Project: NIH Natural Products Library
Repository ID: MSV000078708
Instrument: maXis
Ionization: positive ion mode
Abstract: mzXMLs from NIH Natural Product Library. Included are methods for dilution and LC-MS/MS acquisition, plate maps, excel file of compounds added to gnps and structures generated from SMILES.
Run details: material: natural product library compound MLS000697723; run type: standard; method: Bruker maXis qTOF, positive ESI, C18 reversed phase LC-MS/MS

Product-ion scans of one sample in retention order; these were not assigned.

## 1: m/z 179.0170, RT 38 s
|m/z|RA|
|:-:|:-:|
|101.001|100|
|115.969|27|
|122.949|25|

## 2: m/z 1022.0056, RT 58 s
|m/z|RA|
|:-:|:-:|
|292.303|27|
|701.662|15|
|752.598|10|
|801.628|20|
|880.718|15|
|925.890|13|
|943.990|100|
|945.002|20|
|945.065|13|
|945.261|16|
|945.506|14|

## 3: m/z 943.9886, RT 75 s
|m/z|RA|
|:-:|:-:|
|140.964|42|
|198.123|5|
|251.131|45|
|553.693|20|
|561.462|5|
|561.754|30|
|624.092|27|
|661.695|21|
|679.626|41|
|719.712|35|
|741.039|36|
|943.980|100|

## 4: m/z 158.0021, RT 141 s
|m/z|RA|
|:-:|:-:|
|98.970|24|
|105.001|40|
|106.964|100|
|120.940|51|
|124.965|61|
|125.968|49|
|133.980|49|
|134.942|49|

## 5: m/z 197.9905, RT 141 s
|m/z|RA|
|:-:|:-:|
|96.990|8|
|106.995|30|
|138.175|24|
|138.954|51|
|140.046|58|
|144.935|27|
|156.966|56|
|174.970|100|
|186.939|40|
|190.936|33|

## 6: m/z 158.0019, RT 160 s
|m/z|RA|
|:-:|:-:|
|98.958|45|
|106.989|36|
|116.929|44|
|124.974|100|
|138.949|37|
|152.948|46|

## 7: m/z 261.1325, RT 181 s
|m/z|RA|
|:-:|:-:|
|101.948|100|
|172.048|54|
|175.970|36|
|180.041|32|
|196.921|40|
|198.929|40|
|236.947|38|

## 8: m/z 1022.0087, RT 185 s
|m/z|RA|
|:-:|:-:|
|133.985|27|
|161.915|17|
|720.535|27|
|726.740|39|
|729.743|13|
|737.695|30|
|759.883|30|
|761.013|13|
|790.744|25|
|843.096|14|
|943.993|100|
|944.032|34|
|945.053|25|
|945.499|15|

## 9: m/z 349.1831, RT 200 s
|m/z|RA|
|:-:|:-:|
|181.097|94|
|309.736|63|
|313.287|38|
|347.181|100|
|347.229|31|

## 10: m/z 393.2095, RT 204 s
|m/z|RA|
|:-:|:-:|
|250.067|11|
|259.015|16|
|286.062|19|
|289.868|6|
|349.184|10|
|355.921|12|
|368.879|17|
|384.266|20|
|389.445|16|
|389.928|20|
|393.211|100|

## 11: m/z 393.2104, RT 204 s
|m/z|RA|
|:-:|:-:|
|120.081|21|
|159.031|28|
|212.945|13|
|267.075|22|
|300.920|17|
|307.153|24|
|325.233|9|
|338.913|9|
|346.870|12|
|393.208|100|

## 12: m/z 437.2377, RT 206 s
|m/z|RA|
|:-:|:-:|
|116.914|25|
|165.058|26|
|247.076|18|
|319.323|39|
|377.151|27|
|378.153|17|
|380.448|21|
|400.166|17|
|400.874|15|
|437.236|100|

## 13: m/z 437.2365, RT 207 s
|m/z|RA|
|:-:|:-:|
|190.873|21|
|210.971|19|
|259.951|20|
|283.187|21|
|292.861|20|
|297.913|33|
|303.016|21|
|304.928|24|
|310.160|20|
|327.145|25|
|332.847|26|
|378.892|19|
|435.218|21|
|437.241|100|

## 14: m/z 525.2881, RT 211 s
|m/z|RA|
|:-:|:-:|
|116.089|22|
|135.005|23|
|198.957|23|
|210.160|23|
|223.928|32|
|227.946|25|
|285.060|24|
|308.141|23|
|377.155|25|
|462.112|20|
|494.077|22|
|497.232|24|
|521.778|28|
|525.286|100|

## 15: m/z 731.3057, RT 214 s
|m/z|RA|
|:-:|:-:|
|210.145|31|
|261.860|24|
|278.906|24|
|290.210|45|
|332.048|27|
|361.133|31|
|377.148|100|
|378.149|49|
|379.160|26|
|433.024|24|
|464.742|35|
|525.306|24|
|602.802|30|
|616.735|25|

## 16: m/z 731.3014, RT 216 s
|m/z|RA|
|:-:|:-:|
|159.058|11|
|167.005|8|
|229.939|12|
|325.886|8|
|356.969|9|
|377.148|100|
|378.149|26|
|444.866|9|
|492.768|9|
|496.761|7|
|555.747|9|
|586.061|8|
|645.838|8|
|720.995|8|

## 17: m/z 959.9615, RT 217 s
|m/z|RA|
|:-:|:-:|
|107.973|47|
|114.883|39|
|133.065|54|
|150.050|35|
|267.925|47|
|377.158|100|
|378.161|39|
|428.929|41|
|434.852|36|
|540.963|39|
|543.870|41|
|567.117|36|
|738.587|36|
|799.246|34|

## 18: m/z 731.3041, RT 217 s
|m/z|RA|
|:-:|:-:|
|268.707|20|
|331.081|12|
|351.859|14|
|364.010|16|
|377.149|100|
|378.157|40|
|379.142|18|
|394.896|13|
|438.792|14|
|452.810|13|
|466.921|12|
|480.797|20|
|644.918|16|
|668.604|12|

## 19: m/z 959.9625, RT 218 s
|m/z|RA|
|:-:|:-:|
|365.035|51|
|377.148|100|
|378.147|54|
|378.981|46|
|398.984|35|
|411.113|38|
|428.805|40|
|437.046|47|
|487.695|33|
|588.738|58|
|675.052|52|
|693.928|42|
|781.931|34|
|815.698|40|

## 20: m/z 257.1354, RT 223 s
|m/z|RA|
|:-:|:-:|
|139.024|36|
|160.079|38|
|171.849|30|
|177.025|32|
|181.046|32|
|186.025|37|
|189.036|39|
|198.037|35|
|202.020|32|
|206.066|34|
|208.065|32|
|211.119|33|
|215.064|36|
|224.078|100|

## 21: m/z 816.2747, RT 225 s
|m/z|RA|
|:-:|:-:|
|292.899|17|
|303.099|15|
|376.997|20|
|377.148|100|
|378.148|33|
|393.125|15|
|405.050|14|
|417.925|14|
|462.132|15|
|488.756|13|
|542.775|14|
|583.049|17|
|612.995|16|
|682.099|15|

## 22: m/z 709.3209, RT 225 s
|m/z|RA|
|:-:|:-:|
|131.935|16|
|165.054|100|
|355.164|51|
|355.231|15|
|356.179|36|
|358.430|15|
|377.145|28|
|378.146|16|
|383.969|16|
|422.989|17|
|495.591|15|
|512.571|14|
|544.083|17|
|560.774|15|

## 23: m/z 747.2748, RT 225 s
|m/z|RA|
|:-:|:-:|
|241.919|33|
|332.288|33|
|374.805|47|
|377.149|60|
|385.984|60|
|393.119|100|
|394.126|36|
|394.154|37|
|395.145|45|
|395.212|39|
|403.022|37|
|529.924|34|
|550.761|34|
|678.797|34|

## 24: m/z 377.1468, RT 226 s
|m/z|RA|
|:-:|:-:|
|189.087|14|
|190.099|32|
|198.878|23|
|208.938|36|
|251.756|10|
|267.218|33|
|271.005|18|
|290.074|23|
|323.734|22|
|362.132|24|
|371.655|15|
|374.115|27|
|374.881|22|
|377.147|100|

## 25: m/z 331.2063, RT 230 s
|m/z|RA|
|:-:|:-:|
|96.008|4|
|111.104|39|
|146.035|31|
|163.039|31|
|165.066|47|
|165.970|30|
|224.912|21|
|226.958|36|
|227.144|36|
|233.019|36|
|264.991|43|
|273.166|25|
|329.179|11|
|331.208|100|

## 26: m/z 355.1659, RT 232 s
|m/z|RA|
|:-:|:-:|
|107.965|32|
|130.056|30|
|152.948|6|
|153.054|26|
|165.056|100|
|179.081|29|
|204.082|33|
|234.913|34|
|264.146|37|
|280.138|25|
|294.130|30|
|311.129|27|

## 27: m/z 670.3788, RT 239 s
|m/z|RA|
|:-:|:-:|
|98.061|100|
|107.965|73|
|175.029|61|
|177.110|75|
|302.756|63|
|326.825|61|
|367.202|63|
|415.106|78|
|419.130|69|
|421.190|67|
|447.056|86|
|588.101|61|
|608.062|67|
|667.339|67|

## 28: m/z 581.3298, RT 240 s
|m/z|RA|
|:-:|:-:|
|128.946|25|
|132.980|37|
|133.086|31|
|146.098|25|
|147.837|21|
|148.115|100|
|149.119|24|
|293.096|27|
|338.089|22|
|339.056|31|
|349.172|20|
|352.090|36|
|455.007|25|
|520.210|17|

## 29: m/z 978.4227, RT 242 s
|m/z|RA|
|:-:|:-:|
|148.109|100|
|178.009|33|
|192.939|38|
|329.067|32|
|398.964|53|
|537.774|32|
|562.020|38|
|570.849|32|
|644.989|57|
|680.946|33|
|720.691|38|
|848.857|35|
|875.641|33|
|877.792|38|

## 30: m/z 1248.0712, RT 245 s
|m/z|RA|
|:-:|:-:|
|107.967|46|
|327.083|67|
|345.097|40|
|407.146|39|
|408.157|35|
|408.193|39|
|690.536|33|
|926.243|40|
|943.981|100|
|944.082|37|
|944.853|46|
|951.146|48|
|992.372|43|
|1069.537|33|

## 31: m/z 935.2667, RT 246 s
|m/z|RA|
|:-:|:-:|
|148.982|16|
|167.899|16|
|196.826|18|
|210.937|16|
|250.952|20|
|312.204|18|
|325.043|17|
|327.082|100|
|328.088|44|
|344.938|20|
|345.088|25|
|407.150|38|
|637.827|17|
|737.388|21|

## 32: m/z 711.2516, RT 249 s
|m/z|RA|
|:-:|:-:|
|149.069|16|
|175.079|4|
|406.048|5|
|407.158|100|
|408.162|18|
|409.159|5|

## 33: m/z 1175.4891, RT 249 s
|m/z|RA|
|:-:|:-:|
|303.890|9|
|366.105|8|
|370.379|11|
|403.929|8|
|407.083|8|
|407.158|100|
|408.161|38|
|409.154|8|
|492.141|12|
|493.197|8|
|504.148|8|
|580.941|8|
|638.731|8|
|929.861|10|

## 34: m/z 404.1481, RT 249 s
|m/z|RA|
|:-:|:-:|
|149.073|56|
|154.016|51|
|165.050|58|
|167.051|60|
|181.041|51|
|183.044|68|
|185.045|63|
|190.041|71|
|201.014|53|
|201.104|49|
|207.061|53|
|230.076|100|
|257.074|87|
|295.911|72|

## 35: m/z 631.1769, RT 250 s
|m/z|RA|
|:-:|:-:|
|231.097|11|
|245.094|11|
|327.083|100|
|328.089|15|
|329.076|12|
|344.402|10|
|345.095|23|
|359.437|11|
|407.147|16|
|409.158|10|
|425.084|13|
|434.101|12|
|485.123|11|
|500.517|10|

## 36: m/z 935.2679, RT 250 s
|m/z|RA|
|:-:|:-:|
|248.885|19|
|269.958|19|
|313.179|19|
|327.088|100|
|328.082|30|
|329.090|20|
|345.099|31|
|375.958|24|
|407.157|43|
|492.142|32|
|541.102|27|
|604.049|21|
|684.424|22|
|722.829|24|

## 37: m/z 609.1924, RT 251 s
|m/z|RA|
|:-:|:-:|
|175.830|18|
|203.035|66|
|204.033|36|
|227.075|15|
|238.087|13|
|246.288|14|
|305.104|100|
|306.112|17|
|330.882|16|
|346.055|16|
|404.145|21|
|407.149|17|
|411.121|13|
|425.088|16|

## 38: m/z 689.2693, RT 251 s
|m/z|RA|
|:-:|:-:|
|125.081|14|
|127.086|16|
|159.951|14|
|201.093|22|
|229.087|17|
|247.824|13|
|286.112|13|
|305.210|19|
|340.148|35|
|341.154|18|
|369.155|14|
|385.174|100|
|386.181|46|
|407.155|14|

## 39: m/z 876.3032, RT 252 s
|m/z|RA|
|:-:|:-:|
|143.974|5|
|259.226|6|
|362.886|6|
|407.157|100|
|408.159|20|
|409.171|8|
|429.152|9|
|430.142|6|
|481.116|7|
|490.116|7|
|492.141|22|
|577.176|6|
|686.821|8|
|757.684|6|

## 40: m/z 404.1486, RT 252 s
|m/z|RA|
|:-:|:-:|
|165.031|100|
|183.045|62|
|185.964|49|
|186.067|44|
|193.074|46|
|196.059|49|
|198.065|45|
|201.091|75|
|209.063|45|
|227.078|44|
|229.081|55|
|230.074|76|
|239.030|47|
|257.074|50|

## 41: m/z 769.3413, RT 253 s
|m/z|RA|
|:-:|:-:|
|127.086|25|
|129.107|30|
|137.066|25|
|183.028|25|
|215.068|25|
|229.088|75|
|270.115|25|
|335.872|32|
|385.181|100|
|386.183|39|
|387.186|29|
|407.162|53|
|409.183|28|
|489.535|34|

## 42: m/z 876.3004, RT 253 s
|m/z|RA|
|:-:|:-:|
|165.053|18|
|236.885|16|
|265.160|16|
|292.906|15|
|357.884|13|
|384.703|14|
|407.158|100|
|441.101|13|
|444.989|16|
|492.134|20|
|515.152|17|
|571.101|16|
|716.764|15|
|794.696|15|

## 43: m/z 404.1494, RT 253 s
|m/z|RA|
|:-:|:-:|
|104.999|37|
|149.068|100|
|165.034|49|
|188.074|46|
|201.091|40|
|206.904|38|
|209.059|37|
|221.066|42|
|229.083|42|
|230.075|53|
|232.898|55|
|250.880|50|
|303.065|43|
|365.866|39|

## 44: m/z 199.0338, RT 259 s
|m/z|RA|
|:-:|:-:|
|105.075|40|
|107.926|49|
|120.936|23|
|120.953|34|
|133.989|52|
|138.952|100|
|138.974|49|
|153.979|24|
|156.965|68|
|170.051|34|
|174.984|38|

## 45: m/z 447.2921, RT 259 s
|m/z|RA|
|:-:|:-:|
|152.973|21|
|168.089|19|
|195.886|17|
|199.122|16|
|203.829|12|
|233.055|22|
|235.129|17|
|235.184|6|
|237.056|18|
|248.257|6|
|322.053|17|
|389.256|21|
|445.286|10|
|447.289|100|

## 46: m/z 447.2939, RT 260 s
|m/z|RA|
|:-:|:-:|
|110.041|22|
|155.003|23|
|156.003|25|
|161.091|19|
|184.069|21|
|184.112|22|
|188.139|22|
|205.126|23|
|275.976|22|
|312.911|23|
|325.904|26|
|336.075|20|
|375.884|27|
|447.297|100|

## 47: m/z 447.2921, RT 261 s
|m/z|RA|
|:-:|:-:|
|107.963|14|
|128.953|11|
|147.047|14|
|165.022|14|
|179.913|10|
|189.060|14|
|236.153|12|
|273.169|11|
|274.902|12|
|291.888|10|
|333.864|9|
|341.234|13|
|382.851|10|
|447.297|100|

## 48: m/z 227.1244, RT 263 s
|m/z|RA|
|:-:|:-:|
|104.958|100|
|113.959|39|
|120.951|50|
|121.008|14|
|130.999|44|
|139.052|47|
|144.079|36|
|150.912|47|
|150.954|44|
|155.998|32|
|156.972|30|
|166.958|37|
|174.979|45|
|194.904|45|

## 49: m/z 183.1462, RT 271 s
|m/z|RA|
|:-:|:-:|
|101.948|100|
|121.030|43|
|155.062|32|
|155.955|5|
|156.969|50|
|165.071|37|
|170.077|26|

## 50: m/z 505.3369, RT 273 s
|m/z|RA|
|:-:|:-:|
|149.059|6|
|181.934|7|
|218.937|6|
|242.908|8|
|275.054|6|
|306.978|7|
|326.864|6|
|330.708|8|
|347.916|10|
|363.338|7|
|408.989|6|
|445.105|7|
|503.178|7|
|505.332|100|

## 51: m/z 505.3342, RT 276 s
|m/z|RA|
|:-:|:-:|
|229.135|4|
|246.754|5|
|287.181|6|
|362.239|3|
|363.096|3|
|400.071|4|
|409.243|4|
|427.995|4|
|461.210|4|
|480.218|6|
|487.037|4|
|498.018|6|
|502.443|5|
|505.338|100|

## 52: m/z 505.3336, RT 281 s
|m/z|RA|
|:-:|:-:|
|115.038|30|
|236.973|18|
|248.919|19|
|279.146|18|
|289.147|21|
|326.868|22|
|355.114|21|
|358.803|20|
|392.786|18|
|428.850|19|
|485.136|19|
|495.905|18|
|503.320|35|
|505.335|100|

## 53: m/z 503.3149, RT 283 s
|m/z|RA|
|:-:|:-:|
|101.999|56|
|131.976|82|
|163.884|61|
|221.063|98|
|250.171|69|
|257.074|70|
|333.080|59|
|334.811|72|
|371.023|89|
|420.146|62|
|447.482|100|
|458.321|62|
|468.785|93|
|490.774|82|

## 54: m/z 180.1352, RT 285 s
|m/z|RA|
|:-:|:-:|
|95.059|33|
|95.075|21|
|109.062|44|
|110.976|44|
|113.963|35|
|115.962|31|
|123.044|100|
|124.046|37|
|141.053|31|
|141.075|10|
|146.090|35|
|154.911|29|
|165.094|28|

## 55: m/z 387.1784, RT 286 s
|m/z|RA|
|:-:|:-:|
|158.156|20|
|163.039|16|
|171.007|15|
|175.150|14|
|205.085|100|
|205.120|16|
|206.082|28|
|208.955|17|
|223.095|15|
|250.180|15|
|277.913|23|
|279.082|15|
|284.146|15|
|347.118|14|

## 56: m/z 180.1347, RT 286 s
|m/z|RA|
|:-:|:-:|
|95.049|34|
|97.994|34|
|108.974|41|
|109.024|30|
|109.100|38|
|115.967|57|
|119.082|36|
|123.043|100|
|127.007|29|
|130.983|37|
|145.106|32|
|153.017|30|
|154.060|35|
|166.979|37|

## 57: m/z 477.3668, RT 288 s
|m/z|RA|
|:-:|:-:|
|179.003|12|
|180.142|12|
|185.013|11|
|205.994|12|
|239.061|12|
|250.178|100|
|251.182|14|
|257.077|12|
|261.014|10|
|287.126|15|
|304.063|15|
|326.185|11|
|369.047|12|
|377.909|12|

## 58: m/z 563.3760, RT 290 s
|m/z|RA|
|:-:|:-:|
|95.086|4|
|116.046|3|
|161.018|4|
|183.177|3|
|215.129|4|
|230.922|4|
|301.090|4|
|315.918|4|
|325.890|4|
|443.839|3|
|465.271|4|
|540.654|4|
|558.614|3|
|563.378|100|

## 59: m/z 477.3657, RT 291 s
|m/z|RA|
|:-:|:-:|
|161.943|13|
|221.057|15|
|224.098|10|
|250.178|100|
|251.180|23|
|258.119|10|
|279.090|15|
|314.858|16|
|327.138|13|
|337.819|15|
|366.909|15|
|403.898|22|
|431.990|16|
|475.285|12|

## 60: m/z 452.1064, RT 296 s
|m/z|RA|
|:-:|:-:|
|135.042|57|
|183.034|58|
|197.030|52|
|201.059|52|
|250.883|55|
|257.045|58|
|261.052|100|
|261.095|58|
|262.051|63|
|282.883|57|
|292.044|54|
|302.061|58|
|335.160|71|
|337.131|72|

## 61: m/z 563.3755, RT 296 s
|m/z|RA|
|:-:|:-:|
|156.949|27|
|250.168|19|
|251.075|19|
|274.108|24|
|280.064|24|
|289.987|21|
|337.113|20|
|347.182|21|
|452.121|20|
|453.103|21|
|455.780|30|
|503.308|25|
|517.413|23|
|561.355|100|

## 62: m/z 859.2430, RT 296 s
|m/z|RA|
|:-:|:-:|
|137.899|20|
|261.049|100|
|372.339|22|
|408.100|27|
|430.124|73|
|452.112|94|
|453.096|32|
|453.125|40|
|475.089|22|
|477.017|21|
|527.604|27|
|633.182|25|
|703.176|23|
|853.224|28|

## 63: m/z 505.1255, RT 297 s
|m/z|RA|
|:-:|:-:|
|222.047|66|
|257.055|100|
|259.026|45|
|274.993|63|
|275.051|52|
|291.068|63|
|293.065|45|
|360.079|47|
|363.133|58|
|369.093|47|
|376.027|69|
|378.134|52|
|381.043|51|
|404.129|52|

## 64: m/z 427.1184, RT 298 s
|m/z|RA|
|:-:|:-:|
|160.004|27|
|197.024|26|
|215.044|41|
|217.086|68|
|229.082|33|
|241.019|46|
|257.047|56|
|271.024|44|
|273.049|33|
|274.107|36|
|275.062|100|
|291.065|42|
|305.026|30|
|317.118|27|

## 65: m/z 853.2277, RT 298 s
|m/z|RA|
|:-:|:-:|
|222.035|40|
|261.063|48|
|273.044|53|
|275.060|100|
|293.076|78|
|315.063|50|
|323.044|40|
|348.057|45|
|402.106|40|
|420.113|98|
|422.108|40|
|430.136|58|
|452.111|72|
|489.115|60|

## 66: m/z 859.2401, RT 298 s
|m/z|RA|
|:-:|:-:|
|196.039|24|
|224.852|27|
|261.050|59|
|274.097|23|
|305.036|22|
|397.170|20|
|442.176|25|
|443.365|20|
|452.110|100|
|453.121|60|
|454.090|20|
|486.075|22|
|494.028|19|
|636.229|23|

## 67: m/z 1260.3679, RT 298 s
|m/z|RA|
|:-:|:-:|
|261.049|34|
|360.090|34|
|402.107|36|
|408.145|38|
|420.109|56|
|430.125|76|
|431.119|34|
|452.107|100|
|453.112|30|
|489.114|27|
|809.233|28|
|853.237|29|
|854.248|36|
|875.226|33|

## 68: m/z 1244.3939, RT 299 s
|m/z|RA|
|:-:|:-:|
|239.076|9|
|257.080|8|
|269.010|8|
|272.140|9|
|283.334|8|
|376.845|8|
|421.472|10|
|430.126|100|
|431.132|47|
|433.119|8|
|452.100|8|
|588.033|9|
|588.096|9|
|881.237|17|

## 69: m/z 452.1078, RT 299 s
|m/z|RA|
|:-:|:-:|
|97.992|49|
|147.083|24|
|229.083|45|
|236.079|26|
|247.292|38|
|255.001|28|
|261.049|100|
|266.210|9|
|299.826|25|
|305.036|23|
|339.983|23|
|391.198|22|
|439.138|15|
|452.103|29|

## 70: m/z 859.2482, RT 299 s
|m/z|RA|
|:-:|:-:|
|107.969|20|
|261.048|100|
|262.049|18|
|274.107|21|
|296.089|18|
|360.694|19|
|365.108|25|
|452.116|67|
|453.107|31|
|500.547|24|
|557.639|27|
|589.057|18|
|605.076|19|
|817.182|19|

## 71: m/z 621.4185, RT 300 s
|m/z|RA|
|:-:|:-:|
|205.098|12|
|205.780|11|
|261.052|12|
|314.091|10|
|341.240|7|
|358.121|7|
|398.292|14|
|404.124|9|
|430.137|8|
|447.266|8|
|538.392|16|
|583.793|8|
|615.411|9|
|621.418|100|

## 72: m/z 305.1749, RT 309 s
|m/z|RA|
|:-:|:-:|
|112.894|44|
|131.047|45|
|134.878|49|
|147.045|36|
|151.037|34|
|159.040|38|
|165.043|36|
|172.092|53|
|177.053|100|
|191.066|35|
|195.090|35|
|210.864|41|
|219.916|60|
|249.116|88|

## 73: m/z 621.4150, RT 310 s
|m/z|RA|
|:-:|:-:|
|107.973|24|
|178.892|34|
|220.927|27|
|250.817|28|
|263.009|31|
|317.143|29|
|331.186|28|
|350.859|30|
|362.910|28|
|375.892|31|
|423.805|29|
|426.197|31|
|619.405|97|
|621.413|100|

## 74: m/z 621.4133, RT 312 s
|m/z|RA|
|:-:|:-:|
|133.979|48|
|204.987|39|
|221.034|36|
|307.820|38|
|339.819|28|
|377.264|40|
|405.319|30|
|485.760|36|
|493.215|31|
|493.777|29|
|562.166|27|
|572.263|29|
|572.310|29|
|619.400|100|

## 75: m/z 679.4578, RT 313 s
|m/z|RA|
|:-:|:-:|
|102.065|10|
|158.966|10|
|250.180|11|
|252.161|9|
|279.112|8|
|385.699|8|
|397.122|9|
|432.072|8|
|440.319|8|
|500.949|8|
|511.810|9|
|635.646|9|
|677.408|9|
|679.459|100|

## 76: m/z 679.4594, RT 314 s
|m/z|RA|
|:-:|:-:|
|133.078|5|
|200.132|7|
|216.131|6|
|289.133|5|
|309.236|5|
|313.182|6|
|327.822|5|
|336.930|7|
|437.933|6|
|553.652|5|
|554.757|5|
|576.034|5|
|599.304|5|
|679.461|100|

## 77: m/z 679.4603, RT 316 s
|m/z|RA|
|:-:|:-:|
|181.218|2|
|273.166|2|
|340.285|2|
|350.896|2|
|350.934|2|
|389.248|2|
|453.027|2|
|480.662|2|
|487.313|2|
|524.860|2|
|562.779|3|
|658.310|3|
|662.807|3|
|679.459|100|

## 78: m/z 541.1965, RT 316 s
|m/z|RA|
|:-:|:-:|
|118.064|37|
|135.037|30|
|167.076|26|
|229.087|100|
|237.958|27|
|257.081|62|
|275.100|32|
|287.933|25|
|323.129|26|
|362.135|36|
|362.140|65|
|385.074|28|
|390.038|24|
|395.477|27|

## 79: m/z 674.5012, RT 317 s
|m/z|RA|
|:-:|:-:|
|215.143|60|
|349.801|58|
|361.296|58|
|454.205|70|
|483.337|83|
|498.897|73|
|541.742|73|
|542.020|78|
|543.142|62|
|549.207|100|
|585.103|67|
|601.132|87|
|601.752|75|
|622.751|73|

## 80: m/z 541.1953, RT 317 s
|m/z|RA|
|:-:|:-:|
|106.067|58|
|135.044|31|
|146.059|31|
|196.139|29|
|201.099|29|
|209.099|31|
|215.073|29|
|222.082|48|
|226.251|29|
|229.085|100|
|257.080|59|
|308.040|31|
|362.146|69|
|478.949|31|

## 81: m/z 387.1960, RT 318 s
|m/z|RA|
|:-:|:-:|
|121.030|27|
|138.117|17|
|141.070|22|
|157.104|22|
|175.015|100|
|176.012|25|
|181.036|30|
|193.033|21|
|193.927|19|
|195.068|22|
|202.954|18|
|231.112|14|
|275.070|22|
|331.121|15|

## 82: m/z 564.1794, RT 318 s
|m/z|RA|
|:-:|:-:|
|107.963|73|
|217.112|68|
|283.207|55|
|312.900|52|
|371.157|55|
|414.834|56|
|426.328|50|
|429.134|100|
|438.967|56|
|445.458|60|
|469.992|71|
|487.898|65|
|488.131|60|
|561.292|60|

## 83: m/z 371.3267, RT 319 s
|m/z|RA|
|:-:|:-:|
|118.118|18|
|136.080|19|
|136.921|15|
|139.968|16|
|147.119|19|
|161.075|16|
|171.070|15|
|181.135|15|
|211.944|14|
|268.258|100|
|269.257|15|
|270.265|16|
|275.027|15|
|352.822|23|

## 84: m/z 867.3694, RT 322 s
|m/z|RA|
|:-:|:-:|
|453.112|4|
|453.168|100|
|454.171|20|
|455.169|10|

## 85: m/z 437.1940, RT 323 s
|m/z|RA|
|:-:|:-:|
|110.016|6|
|119.085|11|
|120.081|6|
|150.175|7|
|160.042|6|
|164.976|5|
|232.961|4|
|250.943|5|
|263.015|4|
|283.023|6|
|304.129|4|
|402.494|5|
|429.333|4|
|437.193|100|

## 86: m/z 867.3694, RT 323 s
|m/z|RA|
|:-:|:-:|
|453.167|100|
|454.171|31|
|455.168|15|

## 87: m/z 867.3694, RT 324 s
|m/z|RA|
|:-:|:-:|
|193.974|8|
|387.170|8|
|413.312|8|
|453.107|8|
|453.169|100|
|453.224|8|
|453.304|8|
|454.171|34|
|455.166|15|
|455.254|11|
|457.052|8|
|525.038|8|
|543.286|10|
|702.037|9|

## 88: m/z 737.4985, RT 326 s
|m/z|RA|
|:-:|:-:|
|233.916|17|
|306.892|13|
|347.842|12|
|359.169|14|
|371.928|15|
|425.117|18|
|441.782|14|
|514.149|18|
|543.137|14|
|561.661|14|
|565.128|15|
|603.223|13|
|711.944|13|
|737.497|100|

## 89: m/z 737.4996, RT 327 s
|m/z|RA|
|:-:|:-:|
|118.094|8|
|134.093|9|
|159.089|8|
|162.067|8|
|243.970|7|
|427.167|8|
|429.317|8|
|437.197|11|
|464.760|7|
|505.333|7|
|637.655|7|
|646.060|7|
|678.345|8|
|737.500|100|

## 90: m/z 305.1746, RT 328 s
|m/z|RA|
|:-:|:-:|
|129.068|43|
|142.084|39|
|147.047|32|
|147.119|35|
|159.053|39|
|165.056|70|
|177.054|44|
|188.087|42|
|198.067|45|
|212.239|36|
|213.092|100|
|231.102|80|
|259.194|40|
|289.184|30|

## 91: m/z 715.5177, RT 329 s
|m/z|RA|
|:-:|:-:|
|97.068|53|
|115.077|40|
|117.095|100|
|172.220|33|
|218.767|34|
|291.184|37|
|371.955|38|
|404.790|30|
|443.704|32|
|460.001|39|
|541.167|35|
|550.182|36|
|589.429|54|
|652.730|37|
